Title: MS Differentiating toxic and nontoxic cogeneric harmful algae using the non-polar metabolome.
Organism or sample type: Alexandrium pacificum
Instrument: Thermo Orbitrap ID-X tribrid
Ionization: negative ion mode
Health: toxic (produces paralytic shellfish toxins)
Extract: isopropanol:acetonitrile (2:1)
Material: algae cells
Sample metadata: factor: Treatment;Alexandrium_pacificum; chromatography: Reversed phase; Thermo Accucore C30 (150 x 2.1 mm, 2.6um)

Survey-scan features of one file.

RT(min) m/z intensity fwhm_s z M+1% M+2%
2.04 618.385 2.5e5 7 - - -
2.04 735.502 2.4e5 4 - - -
2.04 1365.976 1.6e5 36 - - -
2.04 522.389 1.6e5 7 - - -
2.04 629.348 1.4e5 4 - - -
2.04 241.011 1.1e5 9 - - -
2.04 694.462 1.1e5 6 - - -
2.05 333.220 3.3e5 5 - - -
2.05 285.244 3.1e5 4 - - -
2.05 173.435 2.3e5 9 - - -
2.05 491.269 1.9e5 3 - - -
2.05 583.327 1.4e5 4 - - -
2.05 174.956 1.2e5 3 - - -
2.06 505.303 6.1e5 5 1 39 -
2.06 677.360 2.9e5 6 - - -
2.06 425.252 1.9e5 2 - - -
2.06 397.260 1.5e5 7 - - -
2.07 646.417 1.2e5 3 - - -
2.08 383.328 6.3e5 3 1 26 -
2.08 683.200 6.3e5 4 1 51 -
2.08 425.258 5.4e5 4 - - -
2.08 661.485 3.8e5 2 - - -
2.08 386.197 1.6e5 3 - - -
2.08 475.320 1.5e5 4 - - -
2.08 725.395 1.2e5 3 - - -
2.08 594.409 1.1e5 9 - - -
2.08 341.306 3.4e5 6 - - -
2.08 560.380 3.4e5 4 1 40 -
2.08 401.254 2.5e5 3 - - -
2.08 613.341 2.3e5 3 - - -
2.08 541.249 1.9e5 2 - - -
2.08 665.325 1.9e5 3 - - -
2.08 797.506 1.7e5 12 - - -
2.08 562.359 1.6e5 4 - - -
2.08 508.374 1.6e5 10 - - -
2.08 428.302 1.5e5 2 - - -
2.08 409.227 1.4e5 3 - - -
2.08 418.273 1.4e5 3 - - -
2.09 375.127 7.7e5 4 - - -
2.09 655.205 5.2e5 3 - - -
2.09 468.342 3.3e5 15 - - -
2.09 275.202 3.1e5 3 - - -
2.09 525.344 2.1e5 5 - - -
2.09 463.343 1.8e5 10 - - -
2.09 329.233 1.6e5 3 - - -
2.09 583.294 1.3e5 3 - - -
2.10 401.164 6.9e5 4 - - -
2.10 670.417 5.4e5 5 1 43 -
2.10 538.316 4.4e5 6 - - -
2.10 469.285 3.6e5 3 - - -
2.10 489.336 3.4e5 4 - - -
2.10 497.258 3.3e5 3 - - -
2.10 790.512 3.0e5 4 - - -
2.10 375.236 2.2e5 2 - - -
2.10 610.473 2.1e5 3 - - -
2.10 505.285 2.0e5 3 - - -
2.10 401.235 1.8e5 2 - - -
2.10 811.521 1.2e5 9 - - -
2.11 159.975 5.1e5 8 - - -
2.11 599.416 4.9e5 14 1 34 -
2.11 399.348 4.1e5 6 - - -
2.11 489.278 3.5e5 4 - - -
2.11 582.409 3.4e5 11 - - -
2.11 875.560 3.3e5 3 1 48 -
2.11 987.515 3.2e5 6 1 73 -
2.11 513.311 2.9e5 3 - - -
2.11 753.479 2.7e5 10 - - -
2.11 156.981 2.4e5 7 - - -
2.11 767.495 2.2e5 13 - - -
2.11 654.430 2.2e5 8 - - -
2.11 523.259 2.0e5 4 - - -
2.11 669.422 1.9e5 34 - - -
2.11 682.461 1.8e5 13 - - -
2.11 807.526 1.5e5 14 - - -
2.12 596.425 4.7e5 10 - - -
2.12 557.405 4.7e5 10 - - -
2.12 685.215 4.0e5 3 - - -
2.12 593.405 4.0e5 10 - - -
2.12 571.421 4.0e5 8 - - -
2.12 609.400 3.6e5 33 - - -
2.12 512.368 3.4e5 17 - - -
2.12 710.505 3.3e5 3 - - -
2.12 528.400 3.1e5 8 - - -
2.12 737.485 2.7e5 15 - - -
2.12 685.453 2.7e5 20 - - -
2.12 741.480 2.5e5 15 - - -
2.12 400.315 2.5e5 6 - - -
2.12 323.259 2.5e5 4 - - -
2.12 477.359 2.3e5 5 - - -
2.12 793.547 1.9e5 2 - - -
2.12 695.437 1.9e5 30 - - -
2.13 812.941 7.8e5 7 - - -
2.13 611.416 7.4e5 15 1 45 -
2.13 523.365 6.9e5 29 - - -
2.13 625.432 6.8e5 13 1 46 -
2.13 551.397 6.6e5 15 1 41 -
2.13 709.490 5.2e5 13 1 51 -
2.13 662.346 5.0e5 4 - - -
2.13 585.437 4.9e5 10 - - -
2.13 735.409 4.2e5 4 - - -
2.13 641.427 3.8e5 12 1 51 -
2.13 585.400 3.1e5 24 1 41 -
2.13 501.287 2.9e5 3 - - -
2.13 543.428 2.8e5 12 - - -
2.13 707.474 2.7e5 8 1 60 -
2.13 791.426 2.5e5 3 - - -
2.13 709.453 2.3e5 13 - - -
2.13 559.376 2.2e5 6 - - -
2.13 753.411 2.1e5 3 - - -
2.13 845.472 2.1e5 7 - - -
2.13 837.537 1.6e5 9 - - -
2.14 513.381 7.2e5 10 1 31 -
2.14 655.442 7.1e5 7 1 38 -
2.14 637.432 6.7e5 8 1 34 -
2.14 567.390 6.7e5 23 1 39 -
2.14 655.479 6.2e5 5 - - -
2.14 537.381 6.2e5 13 1 36 -
2.14 613.432 6.2e5 15 1 41 -
2.14 423.291 6.0e5 6 - - -
2.14 833.436 5.9e5 4 1 57 -
2.14 627.447 5.7e5 20 1 36 -
2.14 607.421 5.6e5 7 1 35 -
2.14 667.443 5.6e5 12 - - -
2.14 859.452 5.6e5 5 1 38 -
2.14 651.448 5.4e5 9 1 45 -
2.14 653.427 5.0e5 14 - - -
2.14 665.463 4.6e5 12 1 42 -
2.14 621.437 4.6e5 8 - - -
2.14 739.500 4.5e5 6 - - -
2.14 711.469 4.2e5 9 - - -
2.14 684.433 4.1e5 4 - - -
2.14 854.543 4.1e5 3 1 72 -
2.14 579.390 3.9e5 17 - - -
2.14 635.453 3.9e5 6 - - -
2.14 439.286 3.9e5 6 - - -
2.14 424.351 3.8e5 11 - - -
2.14 751.500 3.6e5 6 - - -
2.14 753.516 3.6e5 8 1 48 -
2.14 781.511 3.4e5 8 - - -
2.14 727.500 3.3e5 7 1 51 -
2.14 493.354 3.3e5 15 - - -
2.14 697.453 3.2e5 13 - - -
2.14 543.391 3.2e5 15 - - -
2.14 649.432 3.0e5 6 - - -
2.14 577.410 2.9e5 8 - - -
2.14 657.458 2.9e5 9 - - -
2.14 679.443 2.9e5 8 - - -
2.14 833.462 2.8e5 4 - - -
2.14 1005.507 2.8e5 7 - - -
2.14 685.489 2.8e5 11 - - -
2.14 783.527 2.6e5 9 - - -
2.14 421.275 2.5e5 4 - - -
2.14 693.458 2.4e5 13 - - -
2.14 755.495 2.4e5 10 - - -
2.14 719.257 2.4e5 2 - - -
2.14 605.442 2.4e5 6 - - -
2.14 325.184 2.3e5 3 - - -
2.14 669.184 2.1e5 4 - - -
2.14 739.464 2.1e5 9 - - -
2.14 795.527 2.1e5 18 - - -
2.14 665.427 2.1e5 28 - - -
2.14 799.521 2.0e5 7 - - -
2.14 643.442 2.0e5 12 - - -
2.14 737.448 2.0e5 5 - - -
2.14 793.511 2.0e5 11 - - -
2.14 694.498 1.9e5 17 - - -
2.14 615.447 1.9e5 12 - - -
2.14 663.448 1.8e5 15 - - -
2.14 867.584 1.8e5 6 - - -
2.14 743.495 1.8e5 5 - - -
2.14 823.522 1.6e5 9 - - -
2.14 765.479 1.4e5 14 - - -
2.15 413.364 7.2e5 5 1 36 -
2.15 485.349 7.1e5 7 1 26 -
2.15 353.306 6.8e5 5 - - -
2.15 541.376 6.4e5 32 1 46 -
2.15 667.479 6.3e5 8 - - -
2.15 854.491 5.7e5 3 - - -
2.15 597.400 5.6e5 23 1 47 -
2.15 683.474 5.6e5 9 - - -
2.15 695.474 5.1e5 9 1 59 -
2.15 697.489 5.0e5 9 1 56 -
2.15 725.484 4.8e5 8 1 43 -
2.15 612.456 4.3e5 7 - - -
2.15 521.386 4.2e5 14 - - -
2.15 623.416 4.1e5 15 1 39 -
2.15 639.388 4.0e5 3 - - -
2.15 535.402 3.9e5 17 - - -
2.15 723.469 3.8e5 7 - - -
2.15 671.474 3.6e5 6 - - -
2.15 787.477 3.5e5 2 - - -
2.15 753.404 3.5e5 6 - - -
2.15 868.459 3.4e5 3 - - -
2.15 456.342 3.4e5 5 - - -
2.15 703.388 3.2e5 3 - - -
2.15 852.477 3.1e5 5 - - -
2.15 765.355 2.5e5 5 - - -
2.15 671.437 2.3e5 13 - - -
2.15 635.416 2.2e5 10 - - -
2.15 549.381 2.1e5 12 - - -
